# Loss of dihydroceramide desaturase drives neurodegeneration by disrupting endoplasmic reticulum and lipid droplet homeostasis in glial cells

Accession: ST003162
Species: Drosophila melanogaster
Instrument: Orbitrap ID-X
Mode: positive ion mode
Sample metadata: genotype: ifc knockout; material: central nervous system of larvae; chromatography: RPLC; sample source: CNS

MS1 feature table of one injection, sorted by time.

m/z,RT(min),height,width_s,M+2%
772.615,18.72,4.1e4,3,-
877.535,18.72,4.1e4,8,-
832.505,18.73,1.2e5,2,-
538.539,18.73,6.8e4,10,-
493.353,18.73,5.8e4,7,-
225.207,18.75,2.1e5,33,-
253.239,18.77,1.5e5,17,-
548.517,18.78,4.2e4,8,-
587.549,18.79,2.5e5,9,-
669.687,18.80,1.2e5,5,-
946.508,18.80,7.5e4,10,-
839.527,18.80,5.6e4,7,-
641.655,18.80,3.9e4,6,-
655.671,18.80,2.0e5,5,10
625.644,18.80,5.6e4,16,-
606.522,18.80,5.1e4,4,-
609.604,18.81,2.1e5,8,-
613.624,18.81,1.2e5,5,-
582.593,18.81,7.0e4,17,-
531.351,18.81,5.3e4,10,-
806.514,18.81,4.0e4,7,-
626.619,18.82,2.2e5,4,14
770.545,18.82,1.4e5,6,-
838.524,18.82,1.3e5,7,-
792.528,18.82,9.3e4,7,-
835.717,18.82,6.8e4,6,-
550.556,18.82,5.9e4,5,-
670.690,18.82,5.6e4,5,-
736.602,18.82,5.5e4,6,-
624.640,18.82,1.5e5,41,-
930.535,18.82,1.1e5,7,-
952.517,18.82,8.6e4,8,-
908.553,18.82,8.5e4,9,-
855.515,18.82,8.4e4,9,-
733.625,18.82,4.8e4,5,-
1486.153,18.83,1.7e5,5,46
816.647,18.83,9.7e4,8,20
840.553,18.83,4.3e4,7,-
861.531,18.84,2.8e5,9,-
816.542,18.84,1.6e5,7,15
833.533,18.84,9.6e4,6,-
974.499,18.84,7.8e4,9,-
793.531,18.84,6.0e4,8,-
923.502,18.84,6.0e4,8,-
834.714,18.84,2.0e5,7,-
844.541,18.84,1.3e5,7,-
693.564,18.84,8.0e4,5,-
834.512,18.84,7.4e4,9,-
757.581,18.84,5.7e4,6,-
461.273,18.84,4.3e4,9,-
877.505,18.84,4.2e4,9,-
839.550,18.85,9.0e4,8,-
876.303,18.85,8.5e4,5,65
716.640,18.85,5.7e4,5,-
690.507,18.85,9.4e4,4,-
875.283,18.85,9.2e4,6,65
848.272,18.86,2.7e5,6,64
919.490,18.86,4.4e4,9,-
856.518,18.86,4.1e4,7,-
688.609,18.86,3.9e4,3,-
906.512,18.87,5.7e4,8,-
534.501,18.87,4.9e4,40,-
543.342,18.89,9.1e4,13,-
473.265,18.89,4.4e4,15,-
712.609,18.91,4.6e4,6,-
740.640,18.92,4.5e4,7,-
756.591,18.96,5.1e4,5,-
732.553,18.98,2.7e5,2,-
576.466,18.98,2.5e5,2,-
744.554,18.98,2.3e5,2,-
716.523,18.98,1.6e5,2,-
730.538,18.98,1.4e5,2,-
761.588,18.98,1.1e5,2,-
575.445,18.98,1.0e5,3,-
553.390,18.98,9.6e4,2,-
690.507,18.98,9.4e4,2,-
619.516,18.98,8.6e4,2,-
589.461,18.98,7.7e4,3,-
742.538,18.98,5.7e4,1,-
756.554,18.98,5.2e4,2,-
242.917,19.00,6.8e4,52,-
1190.351,19.04,1.8e5,5,-
1179.331,19.04,4.0e4,5,-
1187.352,19.05,2.7e5,5,103
1178.356,19.05,4.2e4,4,35
1191.350,19.06,1.3e5,6,25
1178.333,19.06,9.2e4,5,-
845.710,19.06,5.0e4,5,-
802.570,19.07,1.5e5,7,14
776.607,19.08,2.5e5,6,-
818.565,19.08,1.4e5,6,-
693.564,19.08,9.4e4,6,-
903.542,19.08,5.9e4,6,-
766.655,19.08,4.5e4,9,-
717.643,19.08,4.3e4,6,-
688.609,19.09,1.1e5,6,-
859.726,19.09,3.9e4,7,-
716.640,19.10,9.4e4,6,-
887.548,19.10,5.7e4,7,-
591.496,19.10,4.8e4,5,-
